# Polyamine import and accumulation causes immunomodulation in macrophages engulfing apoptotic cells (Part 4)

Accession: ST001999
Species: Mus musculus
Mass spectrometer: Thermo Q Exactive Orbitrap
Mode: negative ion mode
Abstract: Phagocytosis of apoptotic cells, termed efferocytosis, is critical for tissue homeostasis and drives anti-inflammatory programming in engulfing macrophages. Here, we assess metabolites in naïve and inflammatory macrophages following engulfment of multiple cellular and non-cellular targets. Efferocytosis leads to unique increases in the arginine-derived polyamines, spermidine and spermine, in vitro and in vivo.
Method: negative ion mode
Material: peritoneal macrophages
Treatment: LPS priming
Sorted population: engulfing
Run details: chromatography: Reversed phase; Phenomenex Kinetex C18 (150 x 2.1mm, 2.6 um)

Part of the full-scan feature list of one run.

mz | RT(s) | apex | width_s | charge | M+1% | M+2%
464.301 | 105 | 4.6e4 | 2 | - | - | -
167.019 | 105 | 3.5e4 | 3 | - | - | -
114.988 | 105 | 3.0e4 | 11 | - | - | -
162.055 | 105 | 2.9e4 | 21 | - | - | -
153.066 | 105 | 2.8e4 | 13 | - | - | -
183.026 | 105 | 2.1e4 | 7 | - | - | -
193.089 | 105 | 1.7e4 | 2 | - | - | -
108.027 | 105 | 1.2e4 | 6 | - | - | -
180.972 | 105 | 1.3e5 | 8 | - | - | -
128.003 | 105 | 1.3e5 | 9 | - | - | -
128.070 | 105 | 9.5e4 | 62 | - | - | -
236.979 | 105 | 7.8e4 | 2 | - | - | -
255.087 | 105 | 6.4e4 | 2 | - | - | -
179.056 | 105 | 3.9e4 | 12 | - | - | -
154.995 | 105 | 2.2e4 | 11 | - | - | -
235.082 | 105 | 1.9e4 | 3 | - | - | -
129.969 | 105 | 1.8e4 | 6 | - | - | -
170.081 | 105 | 1.5e4 | 3 | - | - | -
129.037 | 105 | 1.3e4 | 9 | - | - | -
139.050 | 106 | 7.9e4 | 16 | - | - | -
344.979 | 106 | 6.1e4 | 4 | - | - | -
317.126 | 106 | 5.1e4 | 2 | - | - | -
171.076 | 106 | 3.9e4 | 12 | - | - | -
149.054 | 106 | 1.6e4 | 3 | - | - | -
143.053 | 106 | 1.6e4 | 9 | - | - | -
119.043 | 106 | 1.5e4 | 5 | - | - | -
126.066 | 106 | 1.4e4 | 3 | - | - | -
100.039 | 106 | 1.2e5 | 53 | - | - | -
448.306 | 106 | 1.0e5 | 2 | 1 | 29 | -
235.100 | 106 | 5.4e4 | 8 | - | - | -
112.014 | 106 | 5.0e4 | 5 | - | - | -
498.289 | 106 | 4.5e4 | 1 | - | - | -
154.061 | 106 | 3.8e4 | 26 | - | - | -
246.905 | 106 | 3.2e4 | 1 | - | - | -
193.072 | 106 | 3.1e4 | 12 | - | - | -
174.066 | 106 | 2.1e4 | 3 | - | - | -
241.057 | 106 | 2.1e4 | 2 | - | - | -
89.034 | 106 | 2.1e4 | 47 | - | - | -
124.014 | 106 | 2.0e4 | 8 | - | - | -
127.025 | 106 | 2.0e4 | 4 | - | - | -
253.111 | 106 | 1.8e4 | 3 | - | - | -
114.029 | 106 | 1.6e4 | 5 | - | - | -
140.070 | 106 | 1.6e4 | 12 | - | - | -
136.014 | 106 | 1.5e4 | 5 | - | - | -
142.086 | 106 | 1.5e4 | 17 | - | - | -
68.994 | 106 | 1.1e5 | 59 | - | - | -
157.068 | 106 | 1.1e5 | 4 | - | - | -
115.005 | 106 | 9.1e4 | 23 | - | - | -
178.061 | 106 | 6.8e4 | 12 | - | - | -
88.002 | 106 | 6.7e4 | 62 | - | - | -
152.045 | 106 | 6.2e4 | 15 | - | - | -
126.029 | 106 | 5.2e4 | 15 | - | - | -
135.055 | 106 | 4.7e4 | 19 | - | - | -
161.063 | 106 | 3.8e4 | 4 | - | - | -
230.139 | 106 | 3.7e4 | 1 | - | - | -
117.002 | 106 | 3.7e4 | 22 | - | - | -
160.910 | 106 | 3.5e4 | 8 | - | - | -
141.066 | 106 | 3.4e4 | 12 | - | - | -
201.112 | 106 | 2.9e4 | 5 | - | - | -
96.019 | 106 | 2.9e4 | 14 | - | - | -
127.005 | 106 | 2.6e4 | 1 | - | - | -
125.899 | 106 | 2.4e4 | 3 | - | - | -
168.040 | 106 | 2.3e4 | 14 | - | - | -
162.077 | 106 | 2.1e4 | 6 | - | - | -
237.061 | 106 | 2.1e4 | 7 | - | - | -
148.061 | 106 | 1.8e4 | 5 | - | - | -
174.077 | 106 | 1.7e4 | 7 | - | - | -
175.078 | 107 | 1.2e5 | 4 | 1 | 17 | -
117.054 | 107 | 1.1e5 | 19 | - | - | -
101.034 | 107 | 1.1e5 | 63 | - | - | -
140.985 | 107 | 7.6e4 | 48 | - | - | -
126.055 | 107 | 4.9e4 | 15 | - | - | -
155.045 | 107 | 3.9e4 | 15 | - | - | -
375.052 | 107 | 3.7e4 | 6 | - | - | -
237.116 | 107 | 3.6e4 | 6 | - | - | -
131.984 | 107 | 2.8e4 | 16 | - | - | -
83.026 | 107 | 2.5e4 | 4 | - | - | -
213.149 | 107 | 2.3e4 | 4 | - | - | -
185.154 | 107 | 2.3e4 | 11 | - | - | -
152.001 | 107 | 2.3e4 | 15 | - | - | -
137.054 | 107 | 2.3e4 | 10 | - | - | -
141.054 | 107 | 2.1e4 | 21 | - | - | -
83.043 | 107 | 1.8e4 | 10 | - | - | -
221.085 | 107 | 1.8e4 | 2 | - | - | -
168.077 | 107 | 1.7e4 | 4 | - | - | -
155.070 | 107 | 1.6e4 | 7 | - | - | -
156.065 | 107 | 1.6e5 | 23 | - | - | -
223.100 | 107 | 6.8e4 | 4 | - | - | -
108.044 | 107 | 5.1e4 | 6 | - | - | -
177.094 | 107 | 4.3e4 | 3 | - | - | -
76.968 | 107 | 3.5e4 | 2 | - | - | -
201.149 | 107 | 3.5e4 | 3 | - | - | -
663.291 | 107 | 3.1e4 | 1 | - | - | -
394.975 | 107 | 3.1e4 | 2 | - | - | -
136.039 | 107 | 3.0e4 | 3 | - | - | -
261.059 | 107 | 2.4e4 | 6 | - | - | -
170.978 | 107 | 2.2e4 | 6 | - | - | -
80.964 | 107 | 2.1e4 | 21 | - | - | -
367.031 | 108 | 7.6e4 | 4 | - | - | -
635.283 | 108 | 4.1e4 | 1 | - | - | -
125.054 | 108 | 4.0e4 | 12 | - | - | -
381.047 | 108 | 3.9e4 | 4 | - | - | -
122.023 | 108 | 3.7e4 | 20 | - | - | -
171.138 | 108 | 3.5e4 | 14 | - | - | -
169.061 | 108 | 3.5e4 | 13 | - | - | -
193.008 | 108 | 2.9e4 | 30 | - | - | -
281.121 | 108 | 2.9e4 | 1 | - | - | -
341.179 | 108 | 2.8e4 | 3 | - | - | -
163.078 | 108 | 2.3e4 | 4 | - | - | -
128.045 | 108 | 1.7e4 | 23 | - | - | -
131.043 | 108 | 1.6e4 | 5 | - | - | -
227.165 | 108 | 1.6e4 | 3 | - | - | -
368.976 | 108 | 1.5e5 | 1 | - | - | -
353.070 | 108 | 1.2e5 | 6 | 1 | 14 | -
110.023 | 108 | 1.2e5 | 29 | - | - | -
112.039 | 108 | 1.1e5 | 39 | - | - | -
300.043 | 108 | 1.0e5 | 4 | - | - | -
321.080 | 108 | 9.5e4 | 6 | - | - | -
127.050 | 108 | 8.1e4 | 24 | - | - | -
287.087 | 108 | 7.7e4 | 6 | - | - | -
140.045 | 108 | 7.5e4 | 23 | - | - | -
103.039 | 108 | 6.7e4 | 28 | - | - | -
363.060 | 108 | 6.3e4 | 4 | - | - | -
172.097 | 108 | 6.0e4 | 30 | - | - | -
98.043 | 108 | 5.0e4 | 14 | - | - | -
381.101 | 108 | 4.9e4 | 6 | - | - | -
131.070 | 108 | 4.4e4 | 29 | - | - | -
281.088 | 108 | 3.9e4 | 6 | - | - | -
164.082 | 108 | 3.3e4 | 20 | - | - | -
155.081 | 108 | 3.2e4 | 4 | - | - | -
389.068 | 108 | 2.9e4 | 6 | - | - | -
139.061 | 108 | 2.4e4 | 12 | - | - | -
88.039 | 108 | 2.3e4 | 17 | - | - | -
209.084 | 108 | 2.2e4 | 2 | - | - | -
223.063 | 108 | 2.0e4 | 4 | - | - | -
253.056 | 108 | 1.9e4 | 3 | - | - | -
177.040 | 108 | 1.8e4 | 7 | - | - | -
301.041 | 108 | 7.6e4 | 4 | - | - | -
345.049 | 108 | 7.0e4 | 9 | - | - | -
377.021 | 108 | 6.1e4 | 4 | - | - | -
377.076 | 108 | 5.7e4 | 3 | - | - | -
110.071 | 108 | 5.2e4 | 13 | - | - | -
151.050 | 108 | 4.2e4 | 16 | - | - | -
343.099 | 108 | 2.8e4 | 4 | - | - | -
153.029 | 108 | 2.7e4 | 12 | - | - | -
106.043 | 108 | 2.6e4 | 3 | - | - | -
127.005 | 108 | 2.3e4 | 3 | - | - | -
222.066 | 108 | 2.2e4 | 4 | - | - | -
353.031 | 108 | 1.8e4 | 2 | - | - | -
183.066 | 109 | 2.2e4 | 7 | - | - | -
191.093 | 109 | 1.7e4 | 7 | - | - | -
182.056 | 109 | 1.7e4 | 6 | - | - | -
108.038 | 109 | 1.6e4 | 3 | - | - | -
219.175 | 109 | 1.5e4 | 8 | - | - | -
203.056 | 109 | 1.3e4 | 6 | - | - | -
137.034 | 109 | 1.0e5 | 15 | - | - | -
143.045 | 109 | 5.7e4 | 20 | - | - | -
367.086 | 109 | 5.4e4 | 6 | - | - | -
295.137 | 109 | 5.0e4 | 3 | - | - | -
192.077 | 109 | 3.6e4 | 10 | - | - | -
99.044 | 109 | 3.6e4 | 37 | - | - | -
104.010 | 109 | 2.3e4 | 12 | - | - | -
100.022 | 109 | 2.1e4 | 14 | - | - | -
339.002 | 109 | 2.0e4 | 3 | - | - | -
135.011 | 109 | 1.9e4 | 5 | - | - | -
188.093 | 109 | 1.7e4 | 4 | - | - | -
309.170 | 109 | 1.5e5 | 1 | - | - | -
443.141 | 109 | 1.3e5 | 5 | 1 | 30 | 20
277.051 | 109 | 1.2e5 | 6 | - | - | -
146.023 | 109 | 8.8e4 | 5 | - | - | -
127.039 | 109 | 5.9e4 | 37 | - | - | -
242.078 | 109 | 4.3e4 | 5 | - | - | -
462.963 | 109 | 3.6e4 | 1 | - | - | -
276.053 | 109 | 3.2e4 | 5 | - | - | -
257.176 | 109 | 3.0e4 | 1 | - | - | -
152.082 | 109 | 2.2e4 | 8 | - | - | -
251.112 | 109 | 2.2e4 | 8 | - | - | -
203.093 | 109 | 1.3e4 | 3 | - | - | -
111.019 | 110 | 1.5e5 | 65 | - | - | -
135.044 | 110 | 8.5e4 | 6 | - | - | -
283.137 | 110 | 7.5e4 | 2 | - | - | -
267.072 | 110 | 5.7e4 | 5 | - | - | -
152.967 | 110 | 4.9e4 | 6 | - | - | -
282.083 | 110 | 2.3e4 | 5 | - | - | -
251.132 | 110 | 2.2e4 | 1 | - | - | -
96.044 | 110 | 1.9e4 | 11 | - | - | -
126.066 | 110 | 1.6e4 | 4 | - | - | -
93.000 | 110 | 7.6e4 | 9 | - | - | -
151.060 | 110 | 6.0e4 | 17 | - | - | -
239.090 | 110 | 5.6e4 | 5 | - | - | -
534.984 | 110 | 5.5e4 | 1 | - | - | -
277.144 | 110 | 4.4e4 | 1 | - | - | -
126.018 | 110 | 3.8e4 | 25 | - | - | -
141.091 | 110 | 3.6e4 | 6 | - | - | -
285.099 | 110 | 3.4e4 | 6 | - | - | -
239.094 | 110 | 3.3e4 | 8 | - | - | -
299.116 | 110 | 3.1e4 | 6 | - | - | -
140.034 | 110 | 3.0e4 | 20 | - | - | -
285.096 | 110 | 2.5e4 | 5 | - | - | -
87.027 | 110 | 2.4e4 | 60 | - | - | -
